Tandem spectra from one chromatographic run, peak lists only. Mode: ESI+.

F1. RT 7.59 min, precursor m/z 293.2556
95.0906 1.000; 81.0763 0.608; 109.1049 0.398; 107.0908 0.267; 121.1064 0.256; 135.1221 0.237; 93.0748 0.215; 79.0605 0.213; 225.1881 0.184; 131.0909 0.169; 67.0596 0.166; 133.1047 0.163; 159.1198 0.161; 123.1214 0.155

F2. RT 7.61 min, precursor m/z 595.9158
117.0957 1.000; 175.1375 0.710; 593.3572 0.423; 233.1777 0.365; 103.0445 0.341; 361.1836 0.312; 419.2256 0.309; 477.2683 0.264; 115.0793 0.256; 535.3101 0.232; 157.1261 0.230; 594.3442 0.196; 311.2245 0.187; 447.2918 0.185

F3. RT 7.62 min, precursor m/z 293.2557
95.0907 1.000; 81.0750 0.561; 109.1047 0.452; 67.0607 0.429; 121.1064 0.235; 131.0895 0.203; 135.1233 0.191; 93.0748 0.182; 173.1369 0.179; 79.0597 0.170; 149.1399 0.145; 107.0891 0.137; 133.1064 0.114; 119.0907 0.110

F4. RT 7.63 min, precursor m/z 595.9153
117.0962 1.000; 477.2694 0.556; 175.1376 0.541; 103.0440 0.523; 419.2274 0.364; 569.3792 0.356; 311.2202 0.340; 389.2535 0.333; 361.1870 0.321; 593.3481 0.321; 535.3145 0.289; 233.1775 0.258; 157.1083 0.228; 307.2256 0.221

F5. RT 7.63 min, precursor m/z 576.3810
117.0955 1.000; 433.2428 0.780; 99.0861 0.619; 103.0436 0.574; 375.1990 0.556; 175.1364 0.535; 491.2808 0.501; 233.1818 0.476; 547.3630 0.394; 253.2205 0.350; 547.8698 0.310; 285.2463 0.305; 217.2005 0.303; 549.3288 0.300

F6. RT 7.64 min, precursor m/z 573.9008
175.1379 1.000; 103.0443 0.650; 117.0958 0.597; 433.2451 0.576; 549.3251 0.406; 99.0862 0.372; 547.3693 0.328; 233.1777 0.316; 375.2026 0.302; 235.2095 0.301; 217.2009 0.282; 157.1271 0.276; 491.2830 0.272; 389.2512 0.269

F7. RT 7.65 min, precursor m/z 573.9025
117.0960 1.000; 547.3667 0.635; 103.0430 0.593; 175.1364 0.540; 433.2424 0.473; 491.2856 0.470; 99.0863 0.352; 108.0914 0.336; 157.1301 0.320; 253.2203 0.316; 549.3240 0.316; 317.1621 0.291; 233.1803 0.283; 235.2081 0.281

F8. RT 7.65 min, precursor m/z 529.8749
496.3325 1.000; 131.0746 0.511; 496.8339 0.391; 117.0952 0.256; 497.3366 0.169; 527.3444 0.146; 313.1993 0.111; 175.1384 0.101; 447.2955 0.092; 247.1608 0.090; 59.0566 0.089; 389.2503 0.075

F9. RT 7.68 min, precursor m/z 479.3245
395.2577 1.000; 327.1976 0.480; 165.0947 0.455; 187.0385 0.243; 396.2614 0.203; 161.1359 0.136; 149.1351 0.120; 328.2038 0.115; 315.2301 0.113; 203.1849 0.109; 177.1695 0.108

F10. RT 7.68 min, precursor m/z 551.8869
117.0950 1.000; 525.3528 0.814; 175.1359 0.635; 331.1750 0.463; 389.2194 0.454; 389.2512 0.448; 505.3092 0.332; 447.2600 0.292; 117.0612 0.275; 233.1754 0.275; 115.0810 0.251; 506.3002 0.225; 550.3213 0.216; 525.8517 0.192

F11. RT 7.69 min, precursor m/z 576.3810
175.1374 1.000; 117.0970 0.904; 433.2436 0.627; 163.1522 0.582; 574.3634 0.582; 375.2038 0.527; 491.2863 0.482; 173.1346 0.473; 371.2447 0.468; 549.3257 0.454; 147.1211 0.436; 573.3484 0.436; 547.3568 0.414; 389.2546 0.409

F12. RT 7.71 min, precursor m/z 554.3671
117.0966 1.000; 505.3013 0.912; 389.2153 0.787; 175.1375 0.782; 525.8565 0.782; 525.3479 0.731; 518.3452 0.586; 447.2639 0.499; 331.1782 0.465; 233.1803 0.453; 117.0583 0.450; 389.2555 0.450; 87.0504 0.357; 331.2084 0.312

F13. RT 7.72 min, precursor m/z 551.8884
525.3539 1.000; 117.0959 0.946; 447.2584 0.693; 175.1377 0.576; 389.2180 0.344; 525.8582 0.339; 233.1796 0.333; 505.3035 0.325; 389.2519 0.318; 117.0591 0.290; 157.1246 0.229; 371.2402 0.226; 371.2000 0.205; 331.2075 0.189

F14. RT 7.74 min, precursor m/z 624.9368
622.0290 1.000; 131.0753 0.235; 623.0311 0.199; 540.0044 0.146; 591.3900 0.097; 117.0965 0.089; 175.1363 0.067; 591.8911 0.066; 592.3958 0.050; 233.1792 0.048; 103.0439 0.045; 132.0784 0.041; 623.3870 0.041; 103.0817 0.040

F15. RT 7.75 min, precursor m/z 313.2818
95.0907 1.000; 81.0755 0.772; 107.0908 0.615; 147.1213 0.574; 93.0752 0.547; 83.0911 0.540; 109.1063 0.520; 133.1058 0.479; 135.1217 0.475; 121.1058 0.472; 123.1214 0.353; 163.1526 0.331; 97.1067 0.326; 161.1369 0.313

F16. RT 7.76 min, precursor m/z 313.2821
95.0905 1.000; 109.1062 0.774; 107.0909 0.573; 81.0752 0.510; 121.1060 0.489; 135.1217 0.487; 83.0919 0.468; 133.1065 0.458; 147.1217 0.380; 119.0902 0.376; 93.0754 0.368; 149.1377 0.351; 161.1376 0.342; 97.1068 0.303

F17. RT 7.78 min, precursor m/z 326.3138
308.2978 1.000; 309.2835 0.600; 95.0910 0.337; 135.1215 0.311; 109.1070 0.252; 121.1070 0.252; 97.1066 0.227; 93.0756 0.217; 81.0750 0.209; 149.1361 0.193; 83.0919 0.190; 62.0689 0.150; 69.0761 0.139; 107.0894 0.138

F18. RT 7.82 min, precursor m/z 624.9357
622.0302 1.000; 117.0956 0.272; 175.1379 0.202; 103.0436 0.154; 623.0335 0.150; 87.0506 0.118; 535.3119 0.112; 540.0102 0.103; 419.2250 0.103; 593.3503 0.100; 115.0811 0.094; 477.2717 0.083; 157.1268 0.082; 233.1769 0.077

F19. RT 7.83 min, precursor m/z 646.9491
175.1373 1.000; 117.0948 0.981; 643.4243 0.727; 233.1777 0.725; 335.2596 0.600; 637.3750 0.579; 331.2276 0.545; 645.4029 0.534; 157.1279 0.504; 103.0447 0.485; 644.4144 0.468; 99.0854 0.440; 642.9243 0.387; 347.1715 0.347

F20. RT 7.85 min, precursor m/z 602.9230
117.0957 1.000; 175.1367 0.568; 433.2435 0.398; 103.0443 0.390; 375.2008 0.315; 549.3276 0.310; 157.1249 0.292; 491.2829 0.276; 233.1788 0.275; 99.0854 0.226; 115.0796 0.206; 599.4059 0.161; 389.2552 0.159; 186.1274 0.157

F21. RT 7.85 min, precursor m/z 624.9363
622.0298 1.000; 623.0322 0.234; 117.0957 0.226; 175.1365 0.171; 540.0152 0.090; 263.2395 0.087; 103.0444 0.077; 419.2296 0.076; 477.2695 0.072; 477.9915 0.068; 157.1272 0.065; 621.4251 0.063; 233.1784 0.061; 313.1987 0.060

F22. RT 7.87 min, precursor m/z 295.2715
95.0906 1.000; 133.1060 0.736; 109.1059 0.653; 81.0757 0.600; 161.1371 0.548; 147.1214 0.542; 119.0908 0.538; 105.0754 0.474; 121.1053 0.430; 93.0743 0.391; 91.0599 0.386; 245.2291 0.373; 83.0915 0.366; 97.1069 0.337

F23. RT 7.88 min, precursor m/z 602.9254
117.0965 1.000; 175.1372 0.623; 87.0507 0.524; 491.2892 0.470; 103.0446 0.466; 433.2406 0.438; 599.4010 0.409; 115.0784 0.359; 375.1988 0.353; 108.0904 0.325; 233.1732 0.325; 599.8976 0.325; 389.2560 0.312; 549.3203 0.312

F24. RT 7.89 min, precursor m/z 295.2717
95.0907 1.000; 81.0757 0.826; 109.1069 0.746; 133.1056 0.736; 147.1219 0.683; 83.0909 0.616; 119.0910 0.603; 107.0907 0.533; 91.0601 0.466; 161.1365 0.462; 93.0752 0.416; 121.1054 0.372; 123.1217 0.361; 69.0772 0.360

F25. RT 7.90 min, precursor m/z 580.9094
117.0963 1.000; 554.3729 0.522; 175.1372 0.469; 505.2976 0.427; 554.8734 0.294; 115.0801 0.289; 233.1816 0.286; 117.0592 0.278; 339.2896 0.274; 157.1256 0.261; 145.0881 0.258; 389.2307 0.257; 371.2446 0.218; 447.2582 0.206

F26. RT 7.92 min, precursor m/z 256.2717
88.0814 1.000; 102.0973 0.458; 186.1907 0.318

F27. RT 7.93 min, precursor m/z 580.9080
117.0954 1.000; 389.2173 0.954; 447.2682 0.630; 117.0586 0.573; 175.1373 0.568; 505.3041 0.555; 554.3754 0.465; 233.1775 0.424; 554.8774 0.403; 563.3391 0.400; 331.1821 0.343; 157.1264 0.315; 99.0868 0.312; 577.3881 0.272

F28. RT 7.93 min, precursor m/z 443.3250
151.0803 1.000; 191.1110 0.320; 149.1006 0.255; 205.1266 0.213; 152.0833 0.106; 165.0944 0.100; 149.1358 0.066; 109.1063 0.057; 121.1076 0.051; 237.1887 0.050; 107.0895 0.050; 123.0838 0.050; 192.1172 0.048; 219.1433 0.047

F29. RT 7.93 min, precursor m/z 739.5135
459.3600 1.000; 263.1421 0.891; 737.4872 0.688; 737.9881 0.620; 120.0851 0.618; 86.1024 0.602; 116.0757 0.389; 460.3653 0.288; 233.1702 0.281; 346.2772 0.225; 364.2862 0.197; 175.1376 0.194; 117.0953 0.192; 264.1445 0.140

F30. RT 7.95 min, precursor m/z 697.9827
117.0956 1.000; 175.1358 0.771; 233.1778 0.515; 103.0441 0.372; 108.0900 0.326; 131.0740 0.326; 157.1262 0.279; 87.0489 0.252; 694.4652 0.242; 623.3629 0.214; 681.4039 0.203; 186.1318 0.167; 565.3142 0.167; 115.0800 0.162

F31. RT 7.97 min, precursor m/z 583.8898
117.0945 1.000; 505.2966 0.889; 447.2573 0.653; 554.8707 0.576; 175.1356 0.573; 389.2122 0.573; 563.3426 0.554; 447.2887 0.539; 131.0746 0.536; 554.3720 0.477; 117.0576 0.427; 99.0851 0.403; 307.0790 0.396; 331.1712 0.378

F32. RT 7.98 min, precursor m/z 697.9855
117.0963 1.000; 175.1381 0.749; 694.4611 0.378; 391.1960 0.288; 447.2954 0.264; 233.1786 0.240; 108.0923 0.238; 157.1266 0.231; 682.4094 0.227; 695.4730 0.212; 103.0441 0.207; 99.0853 0.202; 157.1093 0.196; 235.1197 0.196

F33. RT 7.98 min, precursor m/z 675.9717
175.1379 1.000; 117.0965 0.993; 233.1786 0.612; 103.0445 0.506; 157.1275 0.461; 99.0858 0.392; 463.2504 0.297; 405.2117 0.293; 133.0900 0.286; 89.0668 0.263; 87.0488 0.255; 637.3777 0.255; 521.2966 0.234; 389.2507 0.229

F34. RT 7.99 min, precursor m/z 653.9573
117.0963 1.000; 175.1380 0.701; 233.1772 0.368; 157.1270 0.336; 651.3900 0.311; 108.0919 0.219; 99.0869 0.213; 87.0493 0.206; 157.1093 0.197; 215.1491 0.186; 186.1283 0.179; 313.2030 0.168; 291.2215 0.167; 535.3128 0.159

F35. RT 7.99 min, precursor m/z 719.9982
716.4830 1.000; 117.0964 0.659; 716.9857 0.587; 175.1368 0.524; 717.4857 0.315; 715.9799 0.261; 131.0749 0.222; 233.1767 0.198; 103.0455 0.183; 87.0486 0.174; 609.3606 0.169; 99.0846 0.158; 551.2972 0.143; 177.1161 0.135

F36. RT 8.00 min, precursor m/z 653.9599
117.0961 1.000; 175.1379 0.646; 157.1261 0.355; 233.1778 0.316; 651.3915 0.293; 87.0491 0.268; 99.0856 0.247; 103.0437 0.220; 389.2493 0.214; 108.0918 0.198; 535.3114 0.193; 419.2247 0.171; 447.2935 0.168; 361.1850 0.159

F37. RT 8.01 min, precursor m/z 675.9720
175.1377 1.000; 117.0960 0.937; 233.1781 0.450; 157.1263 0.375; 579.3398 0.325; 672.4415 0.311; 115.0811 0.285; 389.2498 0.276; 637.3768 0.268; 108.0906 0.257; 103.0425 0.256; 87.0505 0.253; 405.2104 0.243; 186.1275 0.219

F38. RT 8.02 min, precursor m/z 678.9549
117.0962 1.000; 175.1370 0.591; 157.1074 0.410; 233.1783 0.409; 131.0746 0.400; 447.2971 0.379; 637.3782 0.354; 521.2972 0.345; 157.1239 0.336; 103.0433 0.300; 405.2137 0.292; 389.2504 0.284; 99.0846 0.274; 463.2528 0.266

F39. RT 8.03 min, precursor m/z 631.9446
117.0958 1.000; 175.1363 0.851; 103.0443 0.531; 233.1784 0.492; 87.0493 0.439; 433.2417 0.327; 108.0911 0.326; 157.1254 0.308; 157.1081 0.280; 99.0859 0.278; 607.3747 0.251; 133.0910 0.248; 447.2908 0.246; 375.2019 0.232

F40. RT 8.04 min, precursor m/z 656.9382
117.0957 1.000; 175.1375 0.574; 651.3942 0.527; 157.1096 0.387; 419.2266 0.371; 103.0452 0.367; 535.3059 0.367; 593.3525 0.333; 477.2687 0.304; 233.1815 0.299; 389.2601 0.289; 447.2939 0.283; 313.2015 0.247; 361.1892 0.239

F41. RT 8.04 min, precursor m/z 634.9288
117.0958 1.000; 103.0436 0.490; 607.3677 0.432; 233.1776 0.428; 549.3310 0.426; 175.1362 0.404; 433.2384 0.400; 447.2905 0.316; 389.2508 0.287; 108.0906 0.279; 99.0838 0.277; 375.1993 0.274; 491.2860 0.229; 115.0802 0.221

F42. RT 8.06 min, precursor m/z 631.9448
117.0955 1.000; 175.1361 0.621; 433.2403 0.389; 87.0490 0.308; 607.3696 0.290; 103.0440 0.281; 549.3238 0.274; 157.1235 0.273; 313.2043 0.262; 375.2005 0.253; 233.1774 0.245; 115.0810 0.242; 331.2120 0.241; 605.4031 0.240

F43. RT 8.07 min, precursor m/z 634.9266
117.0945 1.000; 175.1369 0.645; 103.0448 0.554; 607.3657 0.527; 375.2010 0.467; 389.2499 0.463; 157.1268 0.452; 433.2408 0.426; 491.2876 0.354; 605.4067 0.330; 549.3187 0.308; 87.0487 0.294; 115.0800 0.284; 233.1772 0.283

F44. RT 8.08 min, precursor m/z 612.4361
87.0484 1.000; 175.1369 0.984; 117.0947 0.846; 99.0845 0.588; 583.3919 0.577; 157.1281 0.575; 131.0756 0.540; 279.2364 0.484; 108.0903 0.447; 563.3370 0.404; 233.1727 0.362; 609.3444 0.359; 115.0803 0.301; 109.1073 0.282

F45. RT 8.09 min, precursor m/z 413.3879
149.1002 1.000; 189.1318 0.429; 151.0798 0.281; 150.1037 0.089; 191.1091 0.076; 190.1346 0.071; 203.1470 0.053; 175.1153 0.052; 205.1239 0.047; 174.1033 0.042

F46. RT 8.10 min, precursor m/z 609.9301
117.0959 1.000; 175.1368 0.331; 157.1254 0.289; 233.1772 0.253; 505.3006 0.237; 447.2705 0.219; 115.0804 0.207; 389.2187 0.186; 389.2522 0.185; 87.0495 0.180; 117.0590 0.172; 583.3939 0.163; 583.9034 0.152; 99.0860 0.149

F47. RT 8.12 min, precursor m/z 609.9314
117.0960 1.000; 175.1365 0.633; 389.2164 0.524; 583.9008 0.419; 117.0589 0.370; 505.3027 0.370; 233.1785 0.347; 583.3977 0.310; 447.2612 0.298; 331.2111 0.293; 563.3464 0.271; 157.1067 0.250; 447.2935 0.224; 371.2437 0.217

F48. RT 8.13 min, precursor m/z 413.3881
149.1011 1.000; 189.1316 0.555; 150.1037 0.213; 151.0795 0.178; 191.1108 0.115; 175.1174 0.108; 203.1099 0.083; 145.1035 0.076

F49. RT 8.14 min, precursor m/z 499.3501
497.3596 1.000; 481.3346 0.295; 483.3480 0.181; 497.2636 0.115; 479.3592 0.114; 337.2073 0.097; 482.3471 0.082

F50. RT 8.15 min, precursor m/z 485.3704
483.3809 1.000; 321.2793 0.728; 482.3688 0.146; 322.2806 0.142

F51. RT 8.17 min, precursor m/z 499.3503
497.3613 1.000; 497.3244 0.406; 481.3330 0.348; 482.3298 0.155; 459.2859 0.147; 177.0953 0.141; 497.2438 0.138; 483.3487 0.128; 89.0634 0.111; 107.0908 0.105; 496.3199 0.099; 205.0908 0.085

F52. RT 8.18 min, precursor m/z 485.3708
483.3827 1.000; 321.2778 0.108; 482.3716 0.079

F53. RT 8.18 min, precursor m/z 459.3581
165.0954 1.000; 457.3503 0.592; 177.0956 0.164; 205.1259 0.154; 166.0995 0.151; 135.1194 0.132; 191.1083 0.120; 187.1493 0.112; 149.1002 0.110; 123.1199 0.097; 149.1376 0.094; 175.1527 0.089; 109.1055 0.087; 95.0905 0.085

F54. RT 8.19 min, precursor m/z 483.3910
481.3678 1.000; 481.2617 0.134; 321.2815 0.103; 331.2615 0.048; 399.3254 0.041

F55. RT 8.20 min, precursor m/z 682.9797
117.0959 1.000; 175.1366 0.862; 233.1790 0.410; 103.0440 0.354; 157.1259 0.333; 99.0860 0.314; 535.3118 0.306; 419.2266 0.267; 115.0807 0.258; 389.2507 0.247; 593.3548 0.247; 651.3918 0.212; 679.4737 0.197; 477.2717 0.189

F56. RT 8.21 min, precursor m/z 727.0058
723.4811 1.000; 117.0953 0.937; 175.1369 0.696; 723.9911 0.555; 157.1298 0.340; 99.0857 0.335; 233.1811 0.325; 108.0921 0.259; 681.4039 0.209; 133.0905 0.203; 724.4784 0.201; 313.1997 0.192; 87.0514 0.188; 447.2891 0.181

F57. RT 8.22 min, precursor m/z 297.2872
121.1057 1.000; 135.1213 0.872; 93.0752 0.620; 149.1374 0.607; 107.0902 0.565; 95.0912 0.515; 83.0903 0.493; 97.0702 0.490; 97.1063 0.429; 81.0767 0.390; 109.1065 0.374; 247.2456 0.315; 111.0851 0.293; 69.0759 0.261

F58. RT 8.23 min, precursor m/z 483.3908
481.3667 1.000; 453.3730 0.280; 321.2801 0.185; 481.2632 0.101; 187.0392 0.097; 454.3758 0.091; 194.1305 0.052; 399.3242 0.042; 221.0409 0.041; 451.3617 0.041

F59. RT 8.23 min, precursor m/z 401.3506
109.0701 1.000; 97.0704 0.673; 383.3321 0.281; 123.0858 0.225; 299.2406 0.190; 107.0908 0.146; 121.1064 0.112; 161.1363 0.107; 149.1364 0.101; 271.2107 0.099; 159.1228 0.090; 177.1327 0.088; 95.0931 0.081; 173.1360 0.079

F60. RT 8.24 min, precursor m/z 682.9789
117.0961 1.000; 175.1373 0.820; 233.1788 0.394; 593.3544 0.286; 651.3969 0.276; 103.0441 0.264; 99.0856 0.238; 679.4610 0.229; 419.2267 0.226; 361.1865 0.224; 157.1266 0.219; 477.2672 0.202; 389.2554 0.190; 535.3172 0.190

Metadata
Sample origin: Mus musculus
Instrument: impact
Sample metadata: treatment: Trypanosoma cruzi infection (CL+Luc); extract: 50% methanol; infection phase: post; time: day 24 post-infection; method: LC-MS C18 positive ESI, maXis Impact; health: Chagas disease (infected); material: feces; latitude and longitude as deposited: 32.84 N, 117.26 W
Accession: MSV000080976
